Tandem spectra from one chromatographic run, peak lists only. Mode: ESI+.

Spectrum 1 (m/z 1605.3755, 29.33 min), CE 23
s, 50-100%:
228.9624
m, 15-50%:
198.7911	346.0024	391.1418	460.8849	612.9102	713.2180	1023.2011	1194.5059	1217.0697

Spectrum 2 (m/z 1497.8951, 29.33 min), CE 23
s, 50-100%:
202.0893	228.9633	528.6801	649.0042	1183.8735	1419.7269
m, 15-50%:
296.6997	459.8299	546.7264

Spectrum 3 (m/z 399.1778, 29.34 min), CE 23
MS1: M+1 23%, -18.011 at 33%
s, 50-100%:
399.1779
w, 0-15%:
78.0869	93.9085	108.0689	143.1162

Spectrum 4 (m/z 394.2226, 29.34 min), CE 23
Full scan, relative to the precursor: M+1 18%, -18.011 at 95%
s, 50-100%:
142.9519	150.0594	202.0893	228.9672
m, 15-50%:
170.9595	239.1107

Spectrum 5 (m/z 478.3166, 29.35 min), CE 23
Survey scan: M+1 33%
s, 50-100%:
55.8870	65.6509	68.5464	79.4503	97.8177	114.1753	167.1022	181.1426

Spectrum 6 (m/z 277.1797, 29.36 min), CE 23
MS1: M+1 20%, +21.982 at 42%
s, 50-100%:
277.1796
w, 0-15%:
56.9060	70.0634	94.9943	97.8855	202.0895

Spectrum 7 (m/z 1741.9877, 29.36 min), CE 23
s, 50-100%:
179.5466	228.9661	589.6829	867.8347	1366.5466

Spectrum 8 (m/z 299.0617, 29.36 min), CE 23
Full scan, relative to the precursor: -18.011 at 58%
s, 50-100%:
149.1841	173.9063	225.1268	233.8726
m, 15-50%:
53.9293	114.9554	144.8420	230.0424	281.0514

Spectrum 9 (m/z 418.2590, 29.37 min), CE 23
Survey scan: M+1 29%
s, 50-100%:
61.0876	228.9653	255.8758	287.9389	300.1781	371.7237

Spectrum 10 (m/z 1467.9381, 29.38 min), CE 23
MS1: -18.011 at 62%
s, 50-100%:
287.7865	427.7932	432.9183	435.1826	475.2554	664.4384

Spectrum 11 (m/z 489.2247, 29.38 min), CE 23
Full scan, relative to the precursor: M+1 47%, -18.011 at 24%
s, 50-100%:
489.2249
w, 0-15%:
112.1404	123.9715	147.1667

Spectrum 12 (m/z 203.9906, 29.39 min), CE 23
s, 50-100%:
203.9905
w, 0-15%:
83.0361	98.1291

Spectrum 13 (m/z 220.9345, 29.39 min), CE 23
s, 50-100%:
90.9766
m, 15-50%:
99.9556	104.0846	165.0548	202.0894

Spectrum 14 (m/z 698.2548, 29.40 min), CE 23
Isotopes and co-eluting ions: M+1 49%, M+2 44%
s, 50-100%:
149.8489	152.0245	163.1836	168.0885	228.9645	239.0951	368.2587	613.2839	628.4728

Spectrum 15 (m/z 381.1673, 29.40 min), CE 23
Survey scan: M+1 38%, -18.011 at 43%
s, 50-100%:
381.1670
w, 0-15%:
107.0276	130.0921	158.9731	170.8456	228.9595

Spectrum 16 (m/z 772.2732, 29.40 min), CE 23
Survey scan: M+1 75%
s, 50-100%:
80.9479	100.9268	180.0986	228.9662	353.8708	381.7488	440.5216	693.5138

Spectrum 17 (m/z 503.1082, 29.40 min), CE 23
s, 50-100%:
202.0778	299.0619
m, 15-50%:
65.0291	67.9845	167.0556	281.0505	321.3166	415.0362

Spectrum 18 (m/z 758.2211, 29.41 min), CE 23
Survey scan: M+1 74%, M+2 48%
s, 50-100%:
299.0616	429.0882	503.1072
m, 15-50%:
202.0779	239.0956	281.0510	355.0696	359.0280	415.0364
w, 0-15%:
91.1069	104.0904	149.0454	167.0556	221.0853	225.0434	228.9648	341.0181	436.4893	758.2211

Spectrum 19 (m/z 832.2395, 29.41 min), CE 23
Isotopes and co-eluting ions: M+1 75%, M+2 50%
s, 50-100%:
355.0702
m, 15-50%:
202.0776	221.0843	299.0618	429.0887
w, 0-15%:
97.8569	113.0952	165.9250	183.1619	203.0817	214.2079	239.0953	281.0512	340.7145	348.7636	362.3904	371.7581	415.0382	438.6683	529.2247

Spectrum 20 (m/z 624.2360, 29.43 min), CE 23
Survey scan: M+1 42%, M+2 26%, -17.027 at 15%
s, 50-100%:
202.0779
m, 15-50%:
65.9664	88.9783	527.2847
w, 0-15%:
103.9485

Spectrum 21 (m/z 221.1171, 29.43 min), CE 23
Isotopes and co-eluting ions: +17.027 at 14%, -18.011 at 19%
s, 50-100%:
221.1172
m, 15-50%:
90.9767	202.0776
w, 0-15%:
74.8922	115.1066	203.0832

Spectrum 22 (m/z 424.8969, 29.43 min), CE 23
s, 50-100%:
202.0778
m, 15-50%:
179.8689
w, 0-15%:
132.8947	178.0280

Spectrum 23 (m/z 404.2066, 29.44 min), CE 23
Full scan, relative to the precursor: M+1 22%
s, 50-100%:
202.0781
m, 15-50%:
123.1522	187.1840	280.7387	375.0734	391.0837

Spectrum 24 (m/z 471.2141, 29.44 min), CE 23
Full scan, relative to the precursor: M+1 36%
s, 50-100%:
202.0779	471.2135
m, 15-50%:
55.0441	441.0497
w, 0-15%:
202.0880

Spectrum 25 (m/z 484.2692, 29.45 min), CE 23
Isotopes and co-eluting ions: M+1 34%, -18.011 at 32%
s, 50-100%:
228.9631	343.6772	484.2757
m, 15-50%:
52.9173	153.0908	172.0425

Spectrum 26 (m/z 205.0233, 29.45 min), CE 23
s, 50-100%:
205.0235
m, 15-50%:
88.9782
w, 0-15%:
48.0664	165.8167

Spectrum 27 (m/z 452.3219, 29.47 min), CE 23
s, 50-100%:
151.9073	183.8974	254.3144	264.7433	397.1938

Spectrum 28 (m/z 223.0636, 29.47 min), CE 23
s, 50-100%:
223.0639
m, 15-50%:
138.8574	192.8537

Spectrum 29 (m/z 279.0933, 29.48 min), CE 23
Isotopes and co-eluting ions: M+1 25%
s, 50-100%:
279.0931
w, 0-15%:
74.1038	88.9974	228.9654

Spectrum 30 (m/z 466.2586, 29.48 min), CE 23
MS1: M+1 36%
s, 50-100%:
228.9671
m, 15-50%:
95.9823	95.9917	176.8080	243.9607	259.0954	346.7984

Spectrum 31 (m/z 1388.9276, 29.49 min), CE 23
s, 50-100%:
186.8861	228.9655	380.1870	461.8133	494.9635	559.1357	723.1561	1116.4333	1121.5593	1204.8741	1350.1490

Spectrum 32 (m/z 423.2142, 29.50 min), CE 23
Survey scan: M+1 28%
s, 50-100%:
423.2138
w, 0-15%:
68.9328	187.1718	203.8014	228.9637	304.0056

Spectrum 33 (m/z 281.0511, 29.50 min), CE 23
s, 50-100%:
281.0516
m, 15-50%:
174.8036	246.8873

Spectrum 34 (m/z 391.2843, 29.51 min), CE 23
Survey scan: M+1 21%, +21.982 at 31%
s, 50-100%:
51.4036	53.5311	62.7928	79.9583	81.7906	131.1676	163.9939	190.6253

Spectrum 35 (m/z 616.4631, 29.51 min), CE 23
s, 50-100%:
202.0893	228.9599	228.9747
m, 15-50%:
120.8800	220.2771	353.6955

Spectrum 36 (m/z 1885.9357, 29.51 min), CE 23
s, 50-100%:
172.4401	217.1379	220.6784	301.5569	318.8472	338.2196	347.8418	397.6884	435.6988	543.5302	572.2433	603.4789	938.7806	1065.4725

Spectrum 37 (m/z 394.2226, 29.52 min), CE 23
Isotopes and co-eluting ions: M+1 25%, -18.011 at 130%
s, 50-100%:
202.0892
m, 15-50%:
162.1127	219.2488	251.9519

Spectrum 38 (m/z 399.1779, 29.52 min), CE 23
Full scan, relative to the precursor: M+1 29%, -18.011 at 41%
s, 50-100%:
399.1776
w, 0-15%:
76.8992	80.0150	286.8485

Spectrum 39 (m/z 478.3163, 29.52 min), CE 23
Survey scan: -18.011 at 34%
s, 50-100%:
61.9892	133.0049	261.7461	298.0847	462.8768

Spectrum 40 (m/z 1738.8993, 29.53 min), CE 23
s, 50-100%:
202.0894	544.2088	1093.7106	1506.7357

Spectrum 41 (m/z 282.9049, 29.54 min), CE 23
s, 50-100%:
73.8990	98.9726	123.1667	145.1892	202.0894	271.7531
m, 15-50%:
51.0077

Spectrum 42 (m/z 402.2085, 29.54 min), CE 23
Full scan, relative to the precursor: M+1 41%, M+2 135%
s, 50-100%:
228.9656
m, 15-50%:
201.7696	296.0472	297.9752

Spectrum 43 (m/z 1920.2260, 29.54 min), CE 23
s, 50-100%:
177.5909	185.0014	215.5205	228.9695	333.1450	409.8567	435.3670	634.2731	755.7523	892.4587	937.4498	966.8522	1039.3547

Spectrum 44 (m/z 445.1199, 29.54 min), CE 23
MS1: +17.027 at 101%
s, 50-100%:
55.6574	96.7348	99.8022	102.5780	103.6916	202.2243	217.0919	394.1742

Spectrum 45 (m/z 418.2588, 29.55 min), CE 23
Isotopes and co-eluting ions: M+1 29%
s, 50-100%:
62.9067	71.8876	88.9784	116.0549	215.2695	338.0866	411.7043

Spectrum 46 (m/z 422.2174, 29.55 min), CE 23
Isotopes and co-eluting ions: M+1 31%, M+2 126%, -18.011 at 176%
s, 50-100%:
52.2478	58.4841	59.1743	67.8071	67.9444	77.5478	84.6596	88.1756	152.6224	158.5027	179.5534	194.7154	228.9657	248.9565	264.5861

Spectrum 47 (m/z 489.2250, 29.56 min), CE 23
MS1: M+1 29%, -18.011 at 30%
s, 50-100%:
489.2257
w, 0-15%:
67.9611	225.9608	288.3350	304.1861	365.3348	377.1566	384.3237	400.9827

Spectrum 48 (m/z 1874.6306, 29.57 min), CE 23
s, 50-100%:
169.1969	182.4352	198.8540	211.6546	224.7504	439.0612	646.9255	796.5851	1146.7323	1373.7947	1551.6083	1659.9039

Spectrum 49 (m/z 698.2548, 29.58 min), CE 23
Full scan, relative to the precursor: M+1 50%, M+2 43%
s, 50-100%:
81.0426	215.1824	228.9677	295.1028	326.9490	434.9087	533.9854	566.9504	654.6478

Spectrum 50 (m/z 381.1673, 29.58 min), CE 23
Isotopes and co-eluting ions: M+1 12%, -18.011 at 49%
s, 50-100%:
381.1674
w, 0-15%:
55.0277	118.0103	154.9356	161.9664	196.1622	202.0894	215.1597	269.9897	344.0562

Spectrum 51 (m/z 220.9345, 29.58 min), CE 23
s, 50-100%:
90.9767
m, 15-50%:
66.8895	102.1059	150.0919	214.0513

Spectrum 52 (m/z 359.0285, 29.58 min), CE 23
s, 50-100%:
57.8999	194.0815	244.1958	300.0590	346.3210

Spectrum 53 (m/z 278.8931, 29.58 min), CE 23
s, 50-100%:
60.0364	84.8798	129.0159	202.0894

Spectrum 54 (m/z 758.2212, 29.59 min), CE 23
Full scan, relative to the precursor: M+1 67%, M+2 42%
s, 50-100%:
299.0614	355.0695	415.0366	429.0888	503.1075
m, 15-50%:
221.0849	239.0945	281.0508	359.0286
w, 0-15%:
80.9477	82.9450	107.9665	149.0454	202.0893	225.0428	228.9678	295.1021	341.0180	355.0962	369.1223	392.7577	758.2263

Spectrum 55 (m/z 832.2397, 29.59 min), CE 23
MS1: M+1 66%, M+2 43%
s, 50-100%:
355.0699
m, 15-50%:
239.0947	299.0626	415.0373
w, 0-15%:
221.0852	241.0999	281.0515	292.2869	359.0305	429.0884	444.3207	491.0066	652.6208

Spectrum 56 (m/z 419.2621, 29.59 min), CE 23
s, 50-100%:
122.1386	173.0471	194.9141	215.0552	228.9644

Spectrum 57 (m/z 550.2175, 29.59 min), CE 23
s, 50-100%:
202.0895	512.4047
m, 15-50%:
94.0893	115.9362	140.1663

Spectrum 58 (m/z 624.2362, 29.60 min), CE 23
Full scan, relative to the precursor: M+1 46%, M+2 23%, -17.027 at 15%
s, 50-100%:
75.9824	154.2010	187.0362	228.9669	265.8957	266.8537	269.7802	330.8416

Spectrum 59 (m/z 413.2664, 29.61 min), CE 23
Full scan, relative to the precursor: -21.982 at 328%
s, 50-100%:
413.2655
m, 15-50%:
54.0189	202.0894	228.9603	228.9725
w, 0-15%:
58.0866	257.7598	305.9624

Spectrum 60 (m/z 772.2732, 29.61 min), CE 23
s, 50-100%:
82.9448	214.1081	222.7713	228.9635	407.0755

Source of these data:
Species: Homo sapiens
MS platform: Thermo Orbitrap Exploris 240
Preparation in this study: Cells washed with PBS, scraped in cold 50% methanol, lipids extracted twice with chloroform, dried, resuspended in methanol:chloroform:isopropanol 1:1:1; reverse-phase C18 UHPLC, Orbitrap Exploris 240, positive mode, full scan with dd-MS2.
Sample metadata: material: cultured fibroblast cells; time: 48 hours post infection; treatment: HCMV infection (TB40/E-GFP); strain: HFF-hTERT fibroblasts
Study: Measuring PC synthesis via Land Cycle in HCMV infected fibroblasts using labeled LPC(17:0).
